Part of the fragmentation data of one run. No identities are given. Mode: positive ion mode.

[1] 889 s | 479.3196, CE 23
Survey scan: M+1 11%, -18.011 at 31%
Major (above 30% of base peak): 53.9348 68.9086 93.9288 111.9346 202.0659 398.8487.

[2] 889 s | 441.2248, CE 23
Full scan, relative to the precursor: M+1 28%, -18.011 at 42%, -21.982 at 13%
Major (above 30% of base peak): 441.2244. Minor (below 10%): 239.8501.

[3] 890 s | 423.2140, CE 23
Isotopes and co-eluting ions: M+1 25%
Major (above 30% of base peak): 423.2139. Minor (below 10%): 62.0781 89.0597 93.8718 130.8825 202.0656 203.2416 257.7959 378.2537.

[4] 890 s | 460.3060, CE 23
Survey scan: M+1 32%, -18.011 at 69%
Major (above 30% of base peak): 62.9605 62.9629 74.9805 125.8618 160.8884 222.9415 247.2013 249.7605 460.3064.

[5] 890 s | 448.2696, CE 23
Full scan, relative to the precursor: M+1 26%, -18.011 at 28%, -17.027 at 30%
Major (above 30% of base peak): 99.9915 103.8989 430.1494 435.8001.

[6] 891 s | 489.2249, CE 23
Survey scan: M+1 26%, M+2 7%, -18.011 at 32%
Major (above 30% of base peak): 489.2252. Minor (below 10%): 177.0555 177.7963 377.1877 390.8334 394.7431 400.9851 433.2488.

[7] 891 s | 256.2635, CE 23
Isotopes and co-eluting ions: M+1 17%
Major (above 30% of base peak): 256.2631. Minor (below 10%): 256.1865.

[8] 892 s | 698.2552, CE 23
Major (above 30% of base peak): 102.1277 295.1031 369.1214. Moderate (10-30%): 221.0843 239.0953 293.8192 466.7220 481.4230 509.4548 537.4857.

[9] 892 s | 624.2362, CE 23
Major (above 30% of base peak): 252.1532 313.3498 410.2651.

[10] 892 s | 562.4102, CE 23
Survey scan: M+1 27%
Major (above 30% of base peak): 69.0101 129.0688 181.1804 202.0889 351.1171.

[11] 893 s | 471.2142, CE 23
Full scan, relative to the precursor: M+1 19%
Major (above 30% of base peak): 471.2139. Minor (below 10%): 83.9714 103.1250 227.9874 237.1339 297.8509 429.8456.

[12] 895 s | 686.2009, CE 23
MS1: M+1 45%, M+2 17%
Major (above 30% of base peak): 355.0708 429.0873 430.0897 431.0867. Moderate (10-30%): 239.0952 356.0718 357.0676 359.0282 361.0261 686.2019.

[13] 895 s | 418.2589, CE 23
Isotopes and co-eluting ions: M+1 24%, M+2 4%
Major (above 30% of base peak): 88.9108 136.9071 285.0749 418.2575.

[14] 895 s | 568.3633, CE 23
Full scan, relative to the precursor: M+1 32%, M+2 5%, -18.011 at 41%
Major (above 30% of base peak): 483.2724. Moderate (10-30%): 65.9184 261.9066 479.0917 481.9960.

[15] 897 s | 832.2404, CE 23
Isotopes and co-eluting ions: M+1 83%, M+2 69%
Major (above 30% of base peak): 355.0703. Moderate (10-30%): 221.0848 239.0958 281.0514 299.0627 415.0367 429.0896. Minor (below 10%): 295.1040 306.0634 359.0275.

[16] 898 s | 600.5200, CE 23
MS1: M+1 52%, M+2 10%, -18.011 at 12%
Major (above 30% of base peak): 90.1204 150.0698 181.0876 202.0889 228.2214 265.2929 415.2542 447.9286 546.4307.

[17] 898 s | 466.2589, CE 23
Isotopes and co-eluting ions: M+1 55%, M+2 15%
Major (above 30% of base peak): 127.0188 302.7433 339.1526 381.1669.

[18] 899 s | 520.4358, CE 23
Major (above 30% of base peak): 72.1010 202.0890 335.4054 377.8177.

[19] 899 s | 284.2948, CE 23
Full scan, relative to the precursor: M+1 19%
Major (above 30% of base peak): 284.2945.

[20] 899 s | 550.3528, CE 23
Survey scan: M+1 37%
Major (above 30% of base peak): 61.0443 73.0161 173.1791 280.9504 292.1515 469.3950 470.2111 514.8061.

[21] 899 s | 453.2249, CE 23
Major (above 30% of base peak): 453.2244. Minor (below 10%): 57.0698 81.0699 95.0855 116.0307 119.9939 155.1428 284.8860 300.1976.

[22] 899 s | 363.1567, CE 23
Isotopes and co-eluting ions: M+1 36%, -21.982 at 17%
Major (above 30% of base peak): 363.1566. Minor (below 10%): 58.1355 76.6846 109.5841 134.6951 171.1106 190.4098 203.3801 292.9851.

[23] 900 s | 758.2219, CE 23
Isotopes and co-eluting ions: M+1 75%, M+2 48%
Major (above 30% of base peak): 281.0508 299.0616 355.0702 359.0288 415.0365 429.0885 503.1068. Moderate (10-30%): 149.0451 221.0848 239.0945.

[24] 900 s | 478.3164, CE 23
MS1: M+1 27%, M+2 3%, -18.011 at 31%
Major (above 30% of base peak): 75.0784 208.1505 230.1853 266.9511.

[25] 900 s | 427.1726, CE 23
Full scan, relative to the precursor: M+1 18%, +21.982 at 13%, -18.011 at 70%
Major (above 30% of base peak): 427.1725. Minor (below 10%): 66.0611 73.9118 81.0695 189.1275 301.7486 339.9219.

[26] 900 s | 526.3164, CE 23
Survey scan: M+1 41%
Major (above 30% of base peak): 327.2015 441.2246. Moderate (10-30%): 79.0101 107.9016 107.9668 177.1120 202.0655 210.1895 248.8168 455.8015.

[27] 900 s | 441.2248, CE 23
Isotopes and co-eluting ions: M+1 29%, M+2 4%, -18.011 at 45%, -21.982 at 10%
Major (above 30% of base peak): 441.2245. Minor (below 10%): 64.9774.

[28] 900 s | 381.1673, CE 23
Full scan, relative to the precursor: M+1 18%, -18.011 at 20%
Major (above 30% of base peak): 381.1673. Minor (below 10%): 224.1512.

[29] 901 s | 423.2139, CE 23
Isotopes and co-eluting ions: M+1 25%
Major (above 30% of base peak): 423.2139. Minor (below 10%): 70.9330 74.0297 81.0609 89.0594 100.8853 133.0860 161.9180.

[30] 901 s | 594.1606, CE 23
Major (above 30% of base peak): 74.9538 82.0622 231.8187 309.3257 322.9849 327.3356 339.2005 464.6679 531.4762 573.2603.

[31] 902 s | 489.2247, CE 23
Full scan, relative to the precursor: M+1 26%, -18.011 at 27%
Major (above 30% of base peak): 489.2253. Minor (below 10%): 71.0629 114.9393 377.1890 400.9851.

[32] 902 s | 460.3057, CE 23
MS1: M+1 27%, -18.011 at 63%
Major (above 30% of base peak): 57.9911 104.9793 111.0777 182.8091 232.7875 248.9298 268.8352.

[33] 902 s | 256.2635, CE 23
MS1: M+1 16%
Major (above 30% of base peak): 256.2632. Minor (below 10%): 256.1858.

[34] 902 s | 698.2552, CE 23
Major (above 30% of base peak): 102.1276 509.4564. Moderate (10-30%): 202.0889 239.0949 295.1035 369.1230 397.3299 425.3622 453.3976 537.4864.

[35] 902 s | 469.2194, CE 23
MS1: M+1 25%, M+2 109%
Major (above 30% of base peak): 469.2190. Minor (below 10%): 106.8929 135.8338 181.9363 235.8116 315.9558 363.1210 401.7478 447.9262.

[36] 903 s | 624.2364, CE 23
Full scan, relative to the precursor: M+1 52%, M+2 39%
Major (above 30% of base peak): 114.1184 295.1042 312.1456 410.1451.

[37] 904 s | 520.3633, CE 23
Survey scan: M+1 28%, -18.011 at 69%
Major (above 30% of base peak): 74.9843 88.9248 108.9513 202.2553 303.2393 322.1537 323.1392 353.7580 401.4099.

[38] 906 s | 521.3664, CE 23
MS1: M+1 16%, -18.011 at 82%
Major (above 30% of base peak): 140.8251 147.0139 149.8101 202.0890 243.8095 257.2091 312.2689 387.7388 453.2259 489.9781.

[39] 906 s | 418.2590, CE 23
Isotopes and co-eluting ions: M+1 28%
Major (above 30% of base peak): 85.1172 85.1204 91.0591 93.0922 116.9398.

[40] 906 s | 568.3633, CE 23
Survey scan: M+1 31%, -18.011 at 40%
Major (above 30% of base peak): 202.0889 483.2724. Moderate (10-30%): 83.0625 85.8757 93.8889 147.1951 202.1550 326.8943 475.2747 551.6268.

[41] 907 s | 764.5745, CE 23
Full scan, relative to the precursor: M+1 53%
Major (above 30% of base peak): 102.1277. Moderate (10-30%): 607.3922 663.4519. Minor (below 10%): 372.0537 727.0518.

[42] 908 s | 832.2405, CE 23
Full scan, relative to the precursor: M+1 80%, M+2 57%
Major (above 30% of base peak): 299.0620 355.0700. Moderate (10-30%): 202.0888 221.0844 239.0955 281.0516 415.0367 429.0898. Minor (below 10%): 489.0553 564.1946.

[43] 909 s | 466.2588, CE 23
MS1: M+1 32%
Major (above 30% of base peak): 50.4925 52.5738 58.8482 77.4801 103.6416 106.3603 130.3401 161.1510 272.6033 447.6343.

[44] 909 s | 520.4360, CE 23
Major (above 30% of base peak): 93.0369 138.0625 158.1049 269.3246 359.1855 490.8966.

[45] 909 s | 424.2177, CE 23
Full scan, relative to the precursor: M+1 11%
Major (above 30% of base peak): 424.2169. Minor (below 10%): 290.1942 359.2673.

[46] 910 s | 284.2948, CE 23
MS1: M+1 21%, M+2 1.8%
Major (above 30% of base peak): 284.2947.

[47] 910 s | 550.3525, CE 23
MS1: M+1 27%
Major (above 30% of base peak): 128.9674 145.8959 174.9512 318.8027 506.8878.

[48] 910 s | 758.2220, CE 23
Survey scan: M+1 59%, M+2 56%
Major (above 30% of base peak): 281.0510 299.0617 355.0701 359.0288 415.0362 429.0884 503.1070. Moderate (10-30%): 149.0452 221.0837 239.0950.

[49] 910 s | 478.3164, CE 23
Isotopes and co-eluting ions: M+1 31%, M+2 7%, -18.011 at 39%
Major (above 30% of base peak): 82.9499 90.1245 155.0503 269.7704 277.7528 380.7706.

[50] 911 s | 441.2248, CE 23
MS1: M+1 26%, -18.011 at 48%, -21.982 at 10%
Major (above 30% of base peak): 441.2246. Minor (below 10%): 441.2928.

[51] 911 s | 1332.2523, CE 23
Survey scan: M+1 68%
Major (above 30% of base peak): 149.1327 189.1636 256.0809 406.8183 655.4136 665.7774 672.2008.

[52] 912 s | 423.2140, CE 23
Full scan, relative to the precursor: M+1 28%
Major (above 30% of base peak): 423.2139. Minor (below 10%): 58.9583 62.9942 75.9331 89.0597 111.0083 133.0858 352.1711.

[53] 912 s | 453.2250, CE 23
Major (above 30% of base peak): 453.2243. Minor (below 10%): 71.0856 81.0699 96.8652 127.1117 155.1428 183.1743 202.0656 211.2063 410.2190.

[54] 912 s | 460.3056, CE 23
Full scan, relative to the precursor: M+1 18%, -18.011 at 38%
Major (above 30% of base peak): 82.9926 123.0221 124.8896 191.1596 202.0657 220.8472 223.0384 426.1275 440.0844.

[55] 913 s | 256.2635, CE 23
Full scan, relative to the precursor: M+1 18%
Major (above 30% of base peak): 256.2632. Minor (below 10%): 256.1862.

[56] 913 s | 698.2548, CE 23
Major (above 30% of base peak): 102.1276 295.1032 369.1224 509.4546 537.4891. Moderate (10-30%): 202.0658 221.0842 239.0946 299.0639 397.3318.

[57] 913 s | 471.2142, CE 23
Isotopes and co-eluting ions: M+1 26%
Major (above 30% of base peak): 471.2143. Minor (below 10%): 82.0480 84.1202 109.9942 169.1617 201.0714 213.1371 388.7460 412.9212 438.7039.

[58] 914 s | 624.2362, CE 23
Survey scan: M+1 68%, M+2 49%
Major (above 30% of base peak): 239.0940 281.0779 299.0013 318.2798 391.0978 580.5609.

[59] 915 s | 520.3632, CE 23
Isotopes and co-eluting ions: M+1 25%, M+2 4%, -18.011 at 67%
Major (above 30% of base peak): 70.9962 85.9781 123.1456 124.1060 278.8782 288.8592 454.8033.

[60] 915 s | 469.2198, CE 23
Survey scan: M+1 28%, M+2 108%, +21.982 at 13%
Major (above 30% of base peak): 469.2197. Minor (below 10%): 147.1125 175.9130 194.9912 206.1880 252.9185 434.1205.

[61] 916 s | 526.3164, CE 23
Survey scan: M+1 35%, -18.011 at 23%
Major (above 30% of base peak): 441.2240. Moderate (10-30%): 79.0982 107.9665 327.2021 366.1933.

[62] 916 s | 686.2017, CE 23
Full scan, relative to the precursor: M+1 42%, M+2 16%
Major (above 30% of base peak): 355.0699 429.0889 430.0894 431.0871. Moderate (10-30%): 239.0949 356.0703 357.0685 359.0297 361.0260 686.2017.

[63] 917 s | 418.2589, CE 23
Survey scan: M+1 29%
Major (above 30% of base peak): 90.8942 92.0803 143.8375 233.9746 279.7318 360.7733.

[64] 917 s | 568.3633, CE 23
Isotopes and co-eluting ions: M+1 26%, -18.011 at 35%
Major (above 30% of base peak): 79.0070 94.9204 116.0977 123.0359 166.2058 202.0889 452.9053 482.4294 483.2729.

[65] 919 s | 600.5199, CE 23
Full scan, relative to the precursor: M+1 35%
Major (above 30% of base peak): 76.4393 97.0161 174.2773 202.2890 207.7378 237.0325 275.7924 278.5236 345.6369.

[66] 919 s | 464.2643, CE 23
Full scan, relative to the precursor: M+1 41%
Major (above 30% of base peak): 53.5647 55.3170 67.2419 67.4210 68.1467 141.3346 149.4082 251.4086 287.6202 397.6517.

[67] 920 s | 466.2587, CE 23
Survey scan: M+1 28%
Major (above 30% of base peak): 61.0131 79.9622 107.9665 113.0631 258.1205 291.7361 346.2340 434.0446.

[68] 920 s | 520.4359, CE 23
Major (above 30% of base peak): 57.9244 202.0657 223.7399 411.3398.

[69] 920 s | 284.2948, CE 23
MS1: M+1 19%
Major (above 30% of base peak): 284.2945.

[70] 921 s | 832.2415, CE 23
Major (above 30% of base peak): 355.0699. Moderate (10-30%): 221.0844 281.0511 299.0619 415.0356 429.0892. Minor (below 10%): 110.0277 239.0949 355.0963 503.1091.

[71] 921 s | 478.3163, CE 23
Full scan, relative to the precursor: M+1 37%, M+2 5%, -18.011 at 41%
Major (above 30% of base peak): 109.0156 228.2709 295.8031 297.7919 307.9121 411.4894.

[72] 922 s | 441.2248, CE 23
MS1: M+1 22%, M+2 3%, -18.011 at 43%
Major (above 30% of base peak): 441.2245. Minor (below 10%): 441.2972.

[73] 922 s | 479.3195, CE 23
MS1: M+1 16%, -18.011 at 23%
Major (above 30% of base peak): 105.0462 273.9421 406.0914 421.1567.

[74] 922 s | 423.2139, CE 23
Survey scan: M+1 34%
Major (above 30% of base peak): 423.2141. Minor (below 10%): 61.8853 81.0389 89.0596 117.8760 133.0858 141.9684 267.7843 340.4227 396.3887.

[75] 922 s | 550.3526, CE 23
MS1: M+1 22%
Major (above 30% of base peak): 110.1137 141.0026 159.9300 204.8583 314.8847 493.2291 510.2558.

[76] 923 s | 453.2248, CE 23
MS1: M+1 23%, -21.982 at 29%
Major (above 30% of base peak): 453.2246. Minor (below 10%): 57.0699 71.0854 81.0698 95.0855 109.1014 127.1114 155.1427 183.1741 238.8429.

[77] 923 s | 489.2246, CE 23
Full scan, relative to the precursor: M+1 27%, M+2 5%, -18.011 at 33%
Major (above 30% of base peak): 489.2251. Minor (below 10%): 100.9965 143.0439 153.8371 202.0889 290.1607 377.1881 433.2500 465.4175.

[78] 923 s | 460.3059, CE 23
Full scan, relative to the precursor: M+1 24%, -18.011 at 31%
Major (above 30% of base peak): 50.0332 77.9047 102.1382 139.0311 171.9783 260.7899.

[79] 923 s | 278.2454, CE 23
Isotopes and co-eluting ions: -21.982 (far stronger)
Major (above 30% of base peak): 278.2454. Moderate (10-30%): 87.9073 90.9592 103.0301 111.8579 139.0513 144.1114 149.0234 184.1758 268.8688.

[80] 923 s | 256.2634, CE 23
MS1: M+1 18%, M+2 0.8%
Major (above 30% of base peak): 256.2632. Minor (below 10%): 256.1855.

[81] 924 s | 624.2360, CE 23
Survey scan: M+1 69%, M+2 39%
Major (above 30% of base peak): 79.9073 110.9180 183.2251 267.1023 594.0374.

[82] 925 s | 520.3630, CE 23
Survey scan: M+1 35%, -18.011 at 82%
Major (above 30% of base peak): 68.9934 77.0629 96.0955 98.0614 120.0327 181.9353 184.0164 361.1767.

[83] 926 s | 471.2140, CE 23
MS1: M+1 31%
Major (above 30% of base peak): 471.2140. Minor (below 10%): 124.0774 138.1705 186.0690 230.9982 256.0914 272.0334 405.3203.

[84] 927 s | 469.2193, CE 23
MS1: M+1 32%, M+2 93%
Major (above 30% of base peak): 469.2194. Minor (below 10%): 70.9750 86.9807 98.1245 441.4919.

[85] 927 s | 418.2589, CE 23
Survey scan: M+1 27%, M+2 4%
Major (above 30% of base peak): 64.0220 76.1066 133.9298 162.0414 208.9652 265.2917 286.1488 390.0784 418.2572.

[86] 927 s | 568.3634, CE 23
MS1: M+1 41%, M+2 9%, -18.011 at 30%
Major (above 30% of base peak): 169.8390 483.2721. Moderate (10-30%): 131.0452 230.1371 277.0610.

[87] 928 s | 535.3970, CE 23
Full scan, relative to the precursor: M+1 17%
Major (above 30% of base peak): 535.3963. Minor (below 10%): 89.0201 101.8832 192.1936 209.1172 281.0508 299.0607 358.3774 399.1779.

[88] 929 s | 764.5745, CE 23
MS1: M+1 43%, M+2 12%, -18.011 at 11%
Major (above 30% of base peak): 102.1277. Moderate (10-30%): 607.3885 663.4534. Minor (below 10%): 80.1125 84.9173 85.1009 101.9419 120.1094 184.1817 516.6105.

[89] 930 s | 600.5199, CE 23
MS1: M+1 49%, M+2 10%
Major (above 30% of base peak): 111.0310 133.0866 289.9084 346.1035 517.8618.

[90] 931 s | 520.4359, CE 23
Major (above 30% of base peak): 82.9786 132.1274 204.8775 332.3822.

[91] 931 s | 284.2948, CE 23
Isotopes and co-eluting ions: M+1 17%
Major (above 30% of base peak): 284.2946.

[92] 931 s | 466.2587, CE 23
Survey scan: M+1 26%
Major (above 30% of base peak): 55.9363 87.9453 144.1494 190.1895 288.0245 290.6804 358.1323 381.1681 433.4500 446.9566.

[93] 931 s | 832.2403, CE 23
Major (above 30% of base peak): 355.0702. Moderate (10-30%): 221.0850 239.0947 281.0511 295.1028 299.0622 415.0368 429.0881 503.1072. Minor (below 10%): 359.0287.

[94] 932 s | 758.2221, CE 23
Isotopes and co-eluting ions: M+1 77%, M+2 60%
Major (above 30% of base peak): 281.0510 299.0616 355.0699 359.0284 415.0368 429.0885 503.1077. Moderate (10-30%): 221.0848 239.0950 341.0178.

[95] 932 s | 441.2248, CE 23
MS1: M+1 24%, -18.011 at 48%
Major (above 30% of base peak): 441.2247. Minor (below 10%): 441.2978.

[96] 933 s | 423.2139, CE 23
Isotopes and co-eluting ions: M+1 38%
Major (above 30% of base peak): 423.2139. Minor (below 10%): 89.0597 133.0859 152.9694 257.8004 289.0160 404.0753.

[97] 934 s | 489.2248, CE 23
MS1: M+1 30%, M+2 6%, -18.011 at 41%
Major (above 30% of base peak): 489.2248. Minor (below 10%): 70.0267 74.0474 308.9488 317.7669 338.3588 365.9314 377.1864 433.2514 433.4029.

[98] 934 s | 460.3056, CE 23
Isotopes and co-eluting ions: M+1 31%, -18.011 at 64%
Major (above 30% of base peak): 85.9322 149.0532 203.0707 250.7692.

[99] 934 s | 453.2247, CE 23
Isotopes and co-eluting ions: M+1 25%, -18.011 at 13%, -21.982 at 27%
Major (above 30% of base peak): 453.2246. Minor (below 10%): 81.0698 89.0597 155.1430 183.1738 206.1406 268.2940 311.1050.

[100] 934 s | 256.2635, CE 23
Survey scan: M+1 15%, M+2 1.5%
Major (above 30% of base peak): 256.2632. Minor (below 10%): 256.1858.

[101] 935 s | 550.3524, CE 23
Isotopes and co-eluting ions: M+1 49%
Major (above 30% of base peak): 64.0315 194.0535 382.0051 388.1663.

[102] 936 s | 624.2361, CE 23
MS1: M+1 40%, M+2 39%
Major (above 30% of base peak): 73.0167 162.8220 295.1036 417.0951 519.7995.

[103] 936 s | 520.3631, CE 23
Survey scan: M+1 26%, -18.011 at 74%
Major (above 30% of base peak): 93.1316 103.0990 103.1066 194.8396 250.9446 497.7371.

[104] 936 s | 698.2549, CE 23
Major (above 30% of base peak): 102.1277 221.0837 239.0952 369.1219 509.4572. Moderate (10-30%): 272.1696 286.9264 295.1041 453.3946 537.4899.

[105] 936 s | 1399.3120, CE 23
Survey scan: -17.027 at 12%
Major (above 30% of base peak): 178.8840 202.0887 341.9933 421.4140 489.0025 628.8286 638.7628 1178.1427 1207.3934 1348.1150.

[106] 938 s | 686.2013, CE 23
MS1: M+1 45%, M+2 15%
Major (above 30% of base peak): 357.0671 429.0884 430.0894 431.0860. Moderate (10-30%): 239.0951 355.0701 356.0699 359.0285 360.0294 361.0266.

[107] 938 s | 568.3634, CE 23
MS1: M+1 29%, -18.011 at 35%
Major (above 30% of base peak): 188.8850 483.2717. Moderate (10-30%): 104.9605 252.8762 336.9373 367.6837 473.1990 507.5056.

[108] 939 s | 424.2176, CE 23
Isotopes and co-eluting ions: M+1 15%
Major (above 30% of base peak): 424.2171. Minor (below 10%): 59.9861 369.9026.

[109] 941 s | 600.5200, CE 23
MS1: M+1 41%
Major (above 30% of base peak): 131.1396 202.0889 208.0025 223.1788 238.8141 367.4241 512.7708.

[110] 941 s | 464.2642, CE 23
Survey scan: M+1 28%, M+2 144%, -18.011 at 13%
Major (above 30% of base peak): 58.5332 63.3646 70.0696 90.4137 185.3486 418.8264.

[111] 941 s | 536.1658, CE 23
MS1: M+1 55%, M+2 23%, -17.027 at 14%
Major (above 30% of base peak): 299.0620 415.0359. Moderate (10-30%): 68.0551 223.0630 281.0518 345.8343 385.3384 508.5251.

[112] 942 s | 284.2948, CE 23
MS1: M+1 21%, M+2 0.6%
Major (above 30% of base peak): 284.2946.

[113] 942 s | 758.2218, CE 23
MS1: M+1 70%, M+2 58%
Major (above 30% of base peak): 281.0508 299.0617 355.0703 359.0281 415.0365 429.0889 503.1077. Moderate (10-30%): 221.0841 239.0950 341.0184.

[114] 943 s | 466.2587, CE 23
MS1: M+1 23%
Major (above 30% of base peak): 171.9638 180.1599 311.9804 381.1680 453.0692.

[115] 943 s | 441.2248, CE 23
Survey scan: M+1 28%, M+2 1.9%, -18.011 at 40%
Major (above 30% of base peak): 441.2245. Minor (below 10%): 441.2928.

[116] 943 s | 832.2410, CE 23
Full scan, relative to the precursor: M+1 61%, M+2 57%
Major (above 30% of base peak): 355.0700. Moderate (10-30%): 239.0959 281.0518 299.0620 415.0358 429.0891 503.1080. Minor (below 10%): 221.0849 339.1312 359.0289.

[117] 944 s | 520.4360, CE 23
Major (above 30% of base peak): 70.0207 102.1169 109.9481 305.1996.

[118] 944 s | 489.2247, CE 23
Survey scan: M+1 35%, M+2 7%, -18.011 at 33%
Major (above 30% of base peak): 489.2249. Minor (below 10%): 83.9844 177.9749 226.8922 309.1289 347.7638 377.1859 428.9907 433.2487 484.0656.

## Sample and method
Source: Homo sapiens
Mass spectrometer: Thermo Orbitrap Exploris 240
Study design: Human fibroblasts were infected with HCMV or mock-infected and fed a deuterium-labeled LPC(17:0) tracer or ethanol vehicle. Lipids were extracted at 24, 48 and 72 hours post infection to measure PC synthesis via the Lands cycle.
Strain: HFF-hTERT fibroblasts
Material: cultured fibroblast cells
Time: 24 hours post infection
Treatment: HCMV infection (TB40/E-GFP)
Dataset: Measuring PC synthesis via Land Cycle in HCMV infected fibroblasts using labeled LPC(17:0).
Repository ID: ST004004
